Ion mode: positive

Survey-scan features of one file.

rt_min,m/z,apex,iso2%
0.95,136.063,4.0e1,-
0.95,123.055,3.8e1,-
0.95,204.088,3.7e1,-
0.95,631.143,3.3e1,-
0.95,115.039,3.2e1,-
0.95,120.067,1.6e1,-
0.96,744.086,5.0e1,-
0.96,152.058,4.0e1,-
0.96,265.019,3.4e1,-
0.96,486.022,2.2e1,-
0.96,805.173,2.1e1,-
0.96,305.133,1.8e1,-
0.96,526.158,1.8e1,-
0.96,146.092,4.3e1,-
0.96,775.131,3.9e1,-
0.96,777.130,2.9e1,-
0.97,673.169,3.0e1,-
0.97,102.054,1.3e1,-
0.98,553.055,2.0e1,-
0.99,184.073,1.4e1,-
1.00,494.007,2.4e1,-
1.00,533.056,1.4e1,-
1.00,489.199,1.1e1,-
1.01,463.072,1.3e1,-
1.01,116.073,1.2e1,-
1.01,495.008,4.0e1,-
1.01,127.040,1.9e1,-
1.02,324.013,1.8e1,-
1.02,174.891,1.6e1,-
1.08,322.962,2.1e1,-
1.09,115.043,1.8e1,-
1.10,543.122,2.7e1,-
1.10,333.966,1.3e1,-
1.10,315.924,1.3e1,-
1.11,277.033,3.7e1,-
1.11,205.953,3.1e1,-
1.11,157.013,2.5e1,-
1.11,334.975,1.4e1,-
1.12,231.968,1.8e1,-
1.12,130.969,1.2e1,-
1.13,114.971,1.1e1,-
1.14,275.989,1.9e1,-
1.16,147.074,2.1e1,-
1.17,363.004,2.4e1,-
1.18,111.027,1.2e1,-
1.21,189.041,1.1e1,-
1.22,158.963,3.1e1,-
1.23,128.951,2.9e1,-
1.23,247.046,3.3e1,-
1.23,147.072,1.1e1,-
1.24,117.934,1.2e1,-
1.25,365.099,2.2e1,-
1.27,152.056,3.4e1,-
1.30,130.050,2.2e1,-
1.30,145.971,1.7e1,-
1.30,112.054,1.6e1,-
1.30,242.562,1.5e1,-
1.30,179.060,1.3e1,-
1.30,118.947,1.1e1,-
1.30,349.955,1.1e1,-
1.31,217.130,5.5e1,-
1.31,277.032,4.2e1,-
1.31,136.061,3.0e1,-
1.31,114.972,1.1e1,-
1.31,189.037,1.1e1,-
1.31,101.024,1.1e1,-
1.32,261.057,3.0e1,-
1.33,364.066,4.5e1,-
1.33,124.038,1.5e1,-
1.33,147.078,1.3e1,-
1.34,263.010,2.4e1,-
1.34,259.953,1.4e1,-
1.34,114.967,1.0e1,-
1.35,158.965,3.1e1,-
1.35,113.964,2.9e1,-
1.36,143.958,1.4e1,-
1.37,143.033,1.3e1,-
1.38,145.950,1.2e1,-
1.39,128.954,2.3e1,-
1.39,285.955,2.0e1,-
1.39,111.026,1.1e1,-
1.41,283.946,1.6e1,-
1.42,231.010,2.3e1,-
1.42,191.018,1.4e1,-
1.43,152.058,1.3e1,-
1.44,104.054,2.5e1,-
1.45,151.061,1.3e1,-
1.46,261.056,2.8e1,-
1.47,141.022,5.2e1,-
1.47,444.963,1.7e1,-
1.47,464.987,1.7e1,-
1.47,329.930,1.4e1,-
1.47,203.046,1.1e1,-
1.48,123.056,3.0e1,-
1.48,428.033,2.1e1,-
1.49,141.018,5.2e1,-
1.49,143.034,4.9e1,-
1.49,222.061,4.2e1,-
1.49,228.039,3.3e1,-
1.49,322.586,2.4e1,-
